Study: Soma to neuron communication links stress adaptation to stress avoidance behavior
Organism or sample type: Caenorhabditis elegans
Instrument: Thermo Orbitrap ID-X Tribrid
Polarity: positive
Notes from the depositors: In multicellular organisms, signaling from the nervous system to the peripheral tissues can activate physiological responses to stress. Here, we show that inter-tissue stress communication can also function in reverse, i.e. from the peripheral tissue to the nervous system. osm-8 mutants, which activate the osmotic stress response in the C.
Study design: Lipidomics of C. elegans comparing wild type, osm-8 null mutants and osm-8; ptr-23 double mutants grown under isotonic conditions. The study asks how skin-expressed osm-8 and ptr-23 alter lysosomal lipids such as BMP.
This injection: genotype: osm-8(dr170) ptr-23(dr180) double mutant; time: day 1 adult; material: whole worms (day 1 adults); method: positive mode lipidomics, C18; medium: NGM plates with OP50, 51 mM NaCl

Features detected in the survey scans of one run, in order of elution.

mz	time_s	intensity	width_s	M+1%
434.275	807	2.2e5	49	23
478.301	807	2.0e5	46	-
418.280	807	2.0e5	53	-
290.196	807	1.9e5	55	-
294.191	807	1.5e5	47	-
304.212	807	1.5e5	35	-
490.337	807	1.5e5	34	-
385.183	807	1.4e5	29	-
836.616	808	1.4e6	11	53
764.559	808	5.1e5	9	52
364.233	808	4.8e5	47	15
350.217	808	4.4e5	30	-
408.259	808	4.2e5	35	21
413.266	808	3.9e5	46	32
788.580	808	3.3e5	9	60
306.191	808	3.0e5	46	-
388.269	808	2.8e5	52	18
805.607	808	2.5e5	11	67
432.296	808	2.5e5	56	-
833.639	808	2.4e5	9	44
374.254	808	2.3e5	38	-
330.228	808	1.8e5	52	-
802.535	808	1.7e5	8	-
816.588	808	1.7e5	9	-
438.270	808	1.6e5	34	-
810.561	808	1.5e5	6	-
522.327	808	1.5e5	34	-
494.296	808	1.5e5	52	-
436.342	810	9.4e5	47	28
376.233	810	4.2e5	53	-
404.264	810	4.2e5	40	19
1034.798	810	3.2e5	9	52
352.233	810	3.0e5	26	-
422.275	810	2.1e5	40	-
406.280	810	1.7e5	52	-
466.301	810	1.7e5	20	-
450.306	810	1.7e5	38	-
402.285	810	1.6e5	53	-
430.280	810	1.5e5	35	-
358.222	810	1.5e5	56	-
318.228	810	1.5e5	55	-
366.249	810	1.5e5	24	-
480.280	810	1.4e5	20	-
346.222	812	5.0e5	55	-
390.249	812	4.3e5	47	24
420.259	812	4.2e5	52	25
448.291	812	3.8e5	55	-
832.583	812	2.8e5	11	64
300.181	812	2.4e5	53	-
462.306	812	2.4e5	38	-
478.389	812	2.3e5	52	36
446.275	812	2.3e5	40	24
374.217	812	2.3e5	58	-
632.525	812	2.2e5	20	41
460.291	812	1.8e5	53	-
360.202	812	1.8e5	107	-
676.528	812	1.5e5	11	-
784.585	813	5.2e5	11	51
392.264	813	3.4e5	37	20
738.543	813	3.1e5	9	47
436.254	813	2.7e5	88	-
700.528	813	2.0e5	11	39
378.249	813	1.8e5	40	-
386.254	813	1.7e5	53	-
504.317	813	1.5e5	35	-
344.243	813	1.4e5	55	-
868.654	813	1.4e5	9	46
658.521	815	2.6e5	6	46
778.536	815	1.8e5	9	-
446.311	815	1.7e5	41	-
700.567	815	1.5e5	8	-
450.270	815	1.5e5	44	-
671.515	815	1.5e5	8	-
718.538	816	6.0e5	14	-
746.570	816	2.9e5	18	51
794.569	816	2.7e5	14	60
790.536	816	2.1e5	9	-
416.264	816	1.5e5	59	-
772.585	818	1.5e6	11	46
818.638	818	2.1e5	9	52
834.598	819	9.8e5	9	57
870.669	819	6.1e5	14	56
778.596	819	5.6e5	9	50
658.541	819	5.0e5	9	44
821.603	819	3.3e5	9	-
682.541	819	1.8e5	11	69
808.619	821	2.1e5	9	47
787.566	821	1.7e5	6	-
672.556	822	2.8e5	9	49
649.481	822	2.6e5	9	61
568.530	822	1.4e5	6	-
764.559	824	3.0e5	9	-
550.629	824	2.8e5	11	40
776.558	824	1.9e5	9	59
846.598	825	1.6e6	9	57
728.559	825	8.1e5	9	44
772.525	827	5.5e5	8	43
824.565	827	2.4e5	9	53
692.523	828	4.7e5	8	43
865.651	828	1.6e5	8	-
1468.074	830	3.5e5	8	100
770.606	830	2.9e5	11	46
941.680	830	2.6e5	9	49
664.528	830	1.4e5	9	54
1494.089	831	2.5e5	8	79
1474.084	831	1.4e5	14	105
780.554	833	1.5e6	8	49
806.638	834	3.0e5	9	50
1436.069	834	2.7e5	11	79
770.567	834	2.2e5	11	54
1488.100	836	1.2e6	6	86
1462.085	836	1.1e6	9	87
1492.132	836	5.9e5	9	89
766.536	836	5.7e5	12	53
740.520	836	3.0e5	17	43
763.596	836	1.4e5	12	-
774.647	837	2.0e5	11	47
774.554	837	1.7e5	8	50
774.564	837	1.5e5	8	-
796.582	839	1.3e6	9	49
745.622	839	1.2e6	9	49
702.543	839	2.6e5	11	58
729.425	840	4.3e5	12	56
794.606	840	3.0e5	9	62
483.477	844	4.4e5	9	38
405.445	844	1.7e5	6	-
824.558	845	1.6e5	6	-
786.552	847	3.7e5	9	47
787.566	847	2.2e5	6	-
778.651	850	5.4e5	9	-
793.565	850	4.1e5	14	-
758.570	851	5.4e5	6	-
740.561	851	5.2e5	6	-
1438.048	851	4.3e5	14	-
339.289	851	4.0e5	9	-
1475.061	851	3.4e5	9	-
527.435	851	1.8e5	12	-
1432.002	853	1.5e6	6	38
681.445	853	8.6e5	8	-
770.605	853	4.2e5	15	65
772.584	853	3.9e5	14	-
607.377	853	3.7e5	8	-
608.525	853	3.2e5	11	-
490.292	853	2.4e5	6	-
466.265	853	1.7e5	35	-
552.334	853	1.5e5	9	-
1347.882	854	1.6e6	11	112
1463.062	854	1.5e6	9	114
722.527	854	1.3e6	11	60
1325.899	854	1.2e6	9	124
1430.995	854	8.7e5	8	-
730.539	854	3.8e5	9	-
680.958	854	2.2e5	8	-
1439.083	856	1.2e6	6	-
684.556	856	9.9e5	8	-
607.393	856	9.3e5	8	-
741.577	856	6.3e5	11	50
862.632	856	5.4e5	5	-
728.556	856	3.6e5	12	-
778.591	856	3.4e5	9	-
694.495	856	3.3e5	12	-
496.421	856	3.3e5	9	-
1070.757	856	2.3e5	11	-
701.409	856	2.0e5	12	-
758.610	857	5.9e5	11	-
759.613	857	4.6e5	12	-
1437.047	857	4.2e5	14	-
656.582	857	3.9e5	6	-
786.536	857	2.5e5	17	-
1493.162	857	2.4e5	5	-
819.621	857	2.3e5	8	-
771.573	859	9.0e5	9	-
797.614	859	6.2e5	8	-
802.596	859	3.1e5	8	-
498.533	859	1.8e5	6	-
1321.044	860	6.3e5	8	91
1326.000	860	4.6e5	6	-
1349.076	860	4.2e5	6	109
1305.022	860	3.1e5	8	-
644.619	860	2.7e5	8	-
740.520	860	1.7e5	6	-
1299.162	862	1.3e6	6	89
684.614	862	1.3e6	8	42
469.498	862	1.2e6	8	37
433.477	862	7.6e5	8	35
1415.165	862	5.6e5	8	66
822.598	862	5.5e5	18	70
1441.180	862	4.8e5	8	107
797.587	862	3.0e5	12	-
760.585	862	2.5e5	21	-
1463.162	862	2.2e5	8	102
1438.146	862	2.1e5	6	-
632.525	863	9.3e5	9	41
742.692	863	6.1e5	8	51
1304.118	863	5.7e5	6	72
700.645	863	3.8e5	6	49
714.661	863	3.5e5	8	55
1282.135	863	3.4e5	6	-
620.525	863	3.3e5	18	44
776.580	863	2.0e5	8	-
